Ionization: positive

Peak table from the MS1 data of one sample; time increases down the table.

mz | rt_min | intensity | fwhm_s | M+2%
138.979 | 15.91 | 1.8e1 | 6 | -
646.585 | 15.92 | 4.3e1 | 15 | -
579.540 | 15.92 | 4.2e1 | 8 | -
642.557 | 15.92 | 3.0e1 | 10 | -
541.527 | 15.92 | 2.8e1 | 7 | -
563.501 | 15.92 | 2.7e1 | 8 | -
385.220 | 15.92 | 1.4e1 | 4 | -
147.937 | 15.92 | 9.1e0 | 6 | -
553.520 | 15.93 | 3.3e1 | 7 | -
341.929 | 15.93 | 3.2e1 | 7 | -
165.989 | 15.93 | 2.3e1 | 11 | -
442.306 | 15.93 | 2.2e1 | 5 | -
528.515 | 15.93 | 2.0e1 | 5 | -
630.562 | 15.94 | 4.2e1 | 8 | -
512.492 | 15.94 | 4.2e1 | 3 | -
558.459 | 15.94 | 2.2e1 | 4 | -
140.999 | 15.95 | 5.0e1 | 15 | -
624.609 | 15.95 | 4.6e1 | 3 | -
609.584 | 15.95 | 2.7e1 | 12 | -
521.457 | 15.95 | 2.1e1 | 6 | -
399.294 | 15.95 | 1.5e1 | 7 | -
591.531 | 15.96 | 3.4e1 | 5 | -
569.551 | 15.96 | 3.0e1 | 4 | -
600.500 | 15.96 | 2.7e1 | 5 | -
101.514 | 15.96 | 1.9e1 | 2 | -
644.567 | 15.97 | 4.1e1 | 15 | -
522.466 | 15.97 | 4.0e1 | 3 | -
482.444 | 15.97 | 3.3e1 | 4 | -
674.603 | 15.97 | 2.9e1 | 9 | -
494.434 | 15.97 | 2.7e1 | 3 | -
506.438 | 15.97 | 2.5e1 | 5 | -
716.636 | 15.97 | 1.9e1 | 5 | -
215.132 | 15.97 | 1.6e1 | 4 | -
588.513 | 15.97 | 4.8e1 | 9 | -
647.596 | 15.97 | 2.6e1 | 3 | -
103.965 | 15.97 | 1.5e1 | 5 | -
100.961 | 15.97 | 1.1e1 | 5 | -
616.540 | 15.98 | 4.9e1 | 12 | -
546.463 | 15.98 | 2.8e1 | 4 | -
572.493 | 15.98 | 2.6e1 | 5 | -
555.551 | 15.98 | 2.5e1 | 5 | -
506.446 | 15.98 | 2.4e1 | 8 | -
436.360 | 15.98 | 1.3e1 | 4 | -
681.608 | 15.98 | 1.2e1 | 5 | -
331.200 | 15.98 | 8.1e0 | 4 | -
602.531 | 15.99 | 5.0e1 | 11 | -
622.586 | 15.99 | 5.0e1 | 7 | -
520.456 | 15.99 | 3.7e1 | 13 | -
664.619 | 15.99 | 3.7e1 | 4 | -
607.565 | 15.99 | 3.5e1 | 5 | -
539.504 | 15.99 | 2.8e1 | 4 | -
688.626 | 15.99 | 2.6e1 | 8 | -
186.144 | 15.99 | 1.2e1 | 5 | -
258.879 | 15.99 | 1.2e1 | 2 | -
699.582 | 15.99 | 9.1e0 | 3 | -
650.622 | 16.00 | 4.1e1 | 7 | -
223.985 | 16.00 | 3.3e1 | 13 | -
484.460 | 16.00 | 2.8e1 | 5 | -
453.767 | 16.00 | 2.6e1 | 3 | -
626.539 | 16.00 | 2.1e1 | 2 | -
527.503 | 16.00 | 1.6e1 | 3 | -
185.115 | 16.00 | 1.1e1 | 6 | -
534.479 | 16.01 | 4.1e1 | 17 | -
560.481 | 16.01 | 4.0e1 | 10 | -
170.097 | 16.01 | 1.6e1 | 16 | -
522.472 | 16.02 | 4.6e1 | 8 | -
579.540 | 16.02 | 3.4e1 | 3 | -
619.564 | 16.02 | 3.3e1 | 5 | -
715.149 | 16.02 | 2.4e1 | 3 | -
631.556 | 16.02 | 2.1e1 | 9 | -
511.478 | 16.02 | 1.5e1 | 6 | -
499.484 | 16.02 | 1.3e1 | 4 | -
143.966 | 16.02 | 4.4e1 | 5 | -
638.617 | 16.02 | 4.0e1 | 7 | -
526.516 | 16.02 | 3.3e1 | 4 | -
551.514 | 16.02 | 2.5e1 | 4 | -
589.512 | 16.02 | 2.5e1 | 6 | -
100.019 | 16.02 | 2.1e1 | 5 | -
645.588 | 16.02 | 2.0e1 | 6 | -
528.504 | 16.02 | 2.0e1 | 4 | -
682.578 | 16.02 | 1.3e1 | 3 | -
458.796 | 16.02 | 9.6e0 | 5 | -
397.277 | 16.03 | 4.8e1 | 5 | -
494.793 | 16.03 | 1.9e1 | 4 | -
149.028 | 16.03 | 1.2e1 | 3 | -
427.277 | 16.04 | 2.8e1 | 5 | -
656.569 | 16.04 | 2.1e1 | 4 | -
647.608 | 16.04 | 1.9e1 | 4 | -
186.945 | 16.04 | 1.5e1 | 5 | -
660.604 | 16.05 | 4.0e1 | 6 | -
614.531 | 16.05 | 3.3e1 | 12 | -
158.964 | 16.05 | 3.3e1 | 12 | -
715.134 | 16.05 | 2.3e1 | 3 | -
245.876 | 16.05 | 1.6e1 | 9 | -
300.895 | 16.05 | 1.5e1 | 3 | -
729.666 | 16.05 | 1.0e1 | 5 | -
567.537 | 16.06 | 3.6e1 | 4 | -
586.497 | 16.06 | 2.8e1 | 5 | -
453.767 | 16.08 | 2.4e1 | 7 | -
215.126 | 16.08 | 1.9e1 | 6 | -
